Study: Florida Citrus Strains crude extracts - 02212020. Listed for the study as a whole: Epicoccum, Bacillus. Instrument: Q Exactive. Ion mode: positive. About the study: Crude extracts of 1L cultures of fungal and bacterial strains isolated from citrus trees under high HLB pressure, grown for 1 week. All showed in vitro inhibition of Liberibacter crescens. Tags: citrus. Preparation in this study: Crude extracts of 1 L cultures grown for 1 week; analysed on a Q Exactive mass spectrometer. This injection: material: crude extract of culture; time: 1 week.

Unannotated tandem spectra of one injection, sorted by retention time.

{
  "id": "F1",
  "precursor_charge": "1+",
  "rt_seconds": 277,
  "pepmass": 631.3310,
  "mz": [163.073,177.089,207.100,209.116,223.131,225.110,237.111,239.126,253.142,255.121,269.137,283.152,285.172,301.165,315.178,337.162,369.166,399.177,445.219,475.228,477.207,507.256],
  "intensity": [52.2,100.0,96.3,5.0,16.8,10.6,9.1,17.8,13.8,10.2,13.0,51.0,6.4,11.6,3.8,6.4,4.1,12.4,3.8,18.7,10.7,3.9]
}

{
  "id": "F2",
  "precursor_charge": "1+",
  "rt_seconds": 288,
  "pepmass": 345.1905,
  "mz": [163.073,177.089,207.100,239.126,253.141,269.137,283.152],
  "intensity": [48.2,100.0,43.8,6.6,3.2,2.9,2.2]
}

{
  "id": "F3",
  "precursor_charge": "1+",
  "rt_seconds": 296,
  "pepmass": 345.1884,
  "mz": [163.073,177.089,207.100,239.126,253.142,269.137,283.152],
  "intensity": [46.9,100.0,45.1,6.8,3.5,2.5,2.5]
}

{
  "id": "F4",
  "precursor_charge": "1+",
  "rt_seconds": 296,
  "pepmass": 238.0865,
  "mz": [98.061,117.058,126.056,132.045,136.076,154.087,165.070,182.097,192.082,197.129,210.092,220.076,238.086],
  "intensity": [0.9,0.9,1.2,0.8,2.4,4.2,1.5,1.0,5.1,6.9,12.1,39.3,100.0]
}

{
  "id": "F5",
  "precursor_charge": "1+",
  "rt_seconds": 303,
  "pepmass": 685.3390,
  "mz": [177.089,217.082,249.108,261.108,281.135,293.134,325.161,337.161,355.171,369.188,413.212,531.253,563.279,575.280,595.306,607.306],
  "intensity": [2.3,7.1,22.5,43.8,5.3,37.2,30.3,100.0,2.7,2.0,2.9,6.8,47.6,20.0,24.5,44.1]
}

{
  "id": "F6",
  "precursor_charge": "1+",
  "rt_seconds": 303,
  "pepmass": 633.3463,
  "mz": [163.073,165.089,177.089,193.084,195.100,207.100,209.115,223.131,225.110,237.110,239.126,253.142,269.137,271.152,283.152,287.147,301.163,315.179,349.192,475.230,477.244],
  "intensity": [51.2,9.2,98.1,2.5,14.7,100.0,3.7,4.9,18.8,3.5,26.7,14.0,23.4,2.0,48.0,3.3,14.4,4.9,4.6,3.0,2.6]
}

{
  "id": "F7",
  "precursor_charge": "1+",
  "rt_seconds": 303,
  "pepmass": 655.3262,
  "mz": [187.071,207.099,217.082,249.108,253.171,261.108,293.134,325.161,337.161,367.172,369.187,399.198,531.253,563.279,593.289,595.306,607.305,625.318],
  "intensity": [6.7,2.2,100.0,66.3,3.0,54.4,43.4,37.4,91.7,15.9,83.3,20.6,16.7,87.7,11.2,26.0,17.1,7.4]
}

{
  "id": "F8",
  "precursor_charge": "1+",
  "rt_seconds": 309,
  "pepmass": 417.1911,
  "mz": [130.066,273.103,286.098,287.082,372.172,400.167,417.190],
  "intensity": [4.4,2.8,15.7,100.0,10.9,3.6,9.1]
}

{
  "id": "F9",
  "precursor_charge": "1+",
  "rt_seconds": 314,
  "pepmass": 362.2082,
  "mz": [105.071,130.066,136.076,137.069,145.076,173.071,174.075,220.134,259.087,261.124,345.182,362.206],
  "intensity": [2.2,3.0,4.3,9.0,2.0,6.6,5.2,11.8,4.1,19.5,100.0,56.8]
}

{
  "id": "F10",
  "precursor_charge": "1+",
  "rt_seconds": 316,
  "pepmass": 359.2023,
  "mz": [105.071,144.045,177.089,207.100,253.141,256.228,283.152],
  "intensity": [2.3,2.0,100.0,37.2,3.1,3.0,4.0]
}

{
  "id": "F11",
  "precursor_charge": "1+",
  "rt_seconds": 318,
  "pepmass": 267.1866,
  "mz": [105.071,137.108,146.061,174.056,221.108,267.186],
  "intensity": [47.4,1.0,13.2,1.4,1.3,100.0]
}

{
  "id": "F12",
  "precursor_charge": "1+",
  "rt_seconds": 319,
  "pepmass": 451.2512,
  "mz": [177.089,207.100,253.141,267.121,273.103,283.152,286.098,287.082,301.163,329.194,406.156,434.151],
  "intensity": [50.8,39.0,3.5,5.2,2.6,18.2,16.9,100.0,3.0,2.4,9.2,2.7]
}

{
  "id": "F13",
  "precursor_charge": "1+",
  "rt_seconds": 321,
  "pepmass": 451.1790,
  "mz": [177.089,207.100,253.141,273.103,283.152,286.098,287.082,301.163,329.194,406.156,434.151,451.176],
  "intensity": [56.8,36.6,5.9,2.6,18.2,17.3,100.0,3.3,5.4,9.8,3.0,5.7]
}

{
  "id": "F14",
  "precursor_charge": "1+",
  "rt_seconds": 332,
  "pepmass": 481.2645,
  "mz": [105.071,123.081,130.066,139.085,144.045,177.089,195.150,207.100,223.131,237.110,239.176,253.142,267.120,269.137,283.152,284.231,301.163,329.194,333.088,340.223,359.206,377.216],
  "intensity": [2.9,2.5,2.2,2.9,3.1,100.0,4.6,74.9,2.3,4.4,2.9,14.2,15.4,2.4,38.7,2.4,7.9,5.5,2.5,3.6,2.5,6.0]
}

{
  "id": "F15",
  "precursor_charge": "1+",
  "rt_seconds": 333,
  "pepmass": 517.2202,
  "mz": [164.046,187.062,192.041,229.109,231.125,257.104,261.078,275.115,279.089,307.084,374.163,402.158],
  "intensity": [3.3,4.0,2.1,2.1,2.1,8.1,12.9,6.7,5.0,12.6,100.0,9.4]
}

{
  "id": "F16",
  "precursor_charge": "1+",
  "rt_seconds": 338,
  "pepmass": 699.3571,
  "mz": [185.056,261.108,293.134,325.160,337.161,369.187,575.278,607.306,639.333],
  "intensity": [6.0,71.6,22.6,13.1,100.0,75.5,3.0,70.0,11.8]
}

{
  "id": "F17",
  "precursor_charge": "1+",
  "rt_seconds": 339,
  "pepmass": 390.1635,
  "mz": [79.055,95.050,103.055,105.071,116.071,144.045,176.144,186.092,229.135,254.057,255.059,266.130,267.137,268.146,286.098,298.099,329.165,344.176,349.128,358.194,359.200,390.162],
  "intensity": [4.7,2.7,3.8,97.9,3.7,6.4,16.3,4.6,2.7,3.1,4.6,19.1,12.2,6.9,5.9,2.5,2.5,3.7,9.7,15.1,2.6,100.0]
}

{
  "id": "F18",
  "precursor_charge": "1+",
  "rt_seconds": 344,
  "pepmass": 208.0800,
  "mz": [84.961,102.971,120.981,125.987,143.997,152.017,162.008,165.025,166.033,167.013,179.041,208.080],
  "intensity": [38.5,6.3,2.1,7.3,12.9,1.0,1.3,7.2,3.4,0.9,1.3,100.0]
}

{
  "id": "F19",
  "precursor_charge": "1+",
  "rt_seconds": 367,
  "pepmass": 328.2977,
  "mz": [81.071,84.082,95.086,105.071,109.102,112.076,113.080,123.081,195.139,197.191,198.194,226.189,240.233,247.207,265.238,269.260,275.201,282.244,283.247,293.212,310.099,310.295],
  "intensity": [2.5,2.8,3.5,2.2,4.2,12.0,5.6,2.7,5.6,3.3,5.4,3.1,18.9,2.3,3.4,5.8,2.9,13.4,100.0,4.1,31.8,4.7]
}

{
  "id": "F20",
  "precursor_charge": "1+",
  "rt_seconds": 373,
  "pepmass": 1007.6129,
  "mz": [84.046,86.097,152.017,169.043,176.832,207.077,267.282,268.265,278.856,280.074,325.286,374.164,433.224,626.804,692.493,1007.609],
  "intensity": [4.5,5.5,9.7,10.2,4.5,6.2,8.9,7.3,6.0,8.4,11.7,5.7,5.5,5.3,5.1,100.0]
}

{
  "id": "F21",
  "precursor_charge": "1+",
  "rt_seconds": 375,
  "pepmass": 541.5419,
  "mz": [240.233,254.249,271.275],
  "intensity": [100.0,14.5,92.2]
}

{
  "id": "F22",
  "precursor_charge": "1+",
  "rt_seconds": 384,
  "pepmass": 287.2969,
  "mz": [241.236,242.239,287.297],
  "intensity": [29.0,100.0,67.4]
}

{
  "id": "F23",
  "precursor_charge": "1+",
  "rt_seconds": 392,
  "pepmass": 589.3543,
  "mz": [120.957,138.968,240.233,262.215,289.146,301.286,323.268,330.173],
  "intensity": [100.0,3.9,13.6,8.3,55.5,4.6,7.5,2.1]
}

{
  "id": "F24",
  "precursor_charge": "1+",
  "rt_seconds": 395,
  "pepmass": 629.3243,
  "mz": [85.102,136.922,154.933,171.960,172.943,177.089,189.970,190.954,195.959,207.100,208.965,213.971,240.234,269.927,305.110,323.121,341.132,359.143,364.148,421.089,491.310,509.317],
  "intensity": [13.5,6.6,25.6,5.4,89.3,3.4,4.6,79.6,5.1,3.0,2.6,4.7,4.2,3.3,4.5,32.1,100.0,16.3,7.0,2.2,11.7,3.8]
}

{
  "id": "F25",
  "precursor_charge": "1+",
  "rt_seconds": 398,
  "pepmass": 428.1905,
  "mz": [136.922,154.933,172.943,190.954,195.960,240.233,305.109,323.121,341.132,346.136,359.142,364.148],
  "intensity": [7.8,22.5,58.2,41.3,2.8,2.6,3.2,28.4,100.0,2.9,10.0,8.1]
}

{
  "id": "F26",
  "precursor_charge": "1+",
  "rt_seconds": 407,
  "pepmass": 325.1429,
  "mz": [81.071,95.086,107.087,109.102,121.102,123.081,142.939,159.077,177.089,268.264,280.228,325.143],
  "intensity": [3.2,3.5,2.2,3.9,2.8,2.0,100.0,14.1,2.2,2.1,2.9,23.8]
}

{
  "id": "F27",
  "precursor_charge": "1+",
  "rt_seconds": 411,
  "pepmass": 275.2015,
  "mz": [81.071,95.086,97.102,105.071,107.086,109.066,109.102,119.086,121.102,133.102,145.102,147.117,159.117,168.053,173.133,187.149,189.164,197.190,199.149,217.159,230.098,257.191],
  "intensity": [58.6,86.8,37.8,57.7,61.1,74.8,89.2,74.7,62.4,83.3,46.3,49.3,69.6,76.0,48.5,93.0,50.7,80.2,61.4,42.3,54.4,100.0]
}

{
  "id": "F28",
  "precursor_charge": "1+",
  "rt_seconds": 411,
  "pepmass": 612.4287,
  "mz": [105.071,268.265,268.294,269.268,282.280,298.206,299.307,300.310,335.073],
  "intensity": [2.9,50.7,2.5,3.1,6.4,100.0,52.0,5.1,4.7]
}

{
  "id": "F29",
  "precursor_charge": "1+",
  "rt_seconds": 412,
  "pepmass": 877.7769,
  "mz": [268.264,282.280,299.307],
  "intensity": [71.7,12.0,100.0]
}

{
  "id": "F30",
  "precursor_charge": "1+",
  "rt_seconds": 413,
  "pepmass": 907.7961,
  "mz": [268.264,282.280,299.307],
  "intensity": [68.1,10.5,100.0]
}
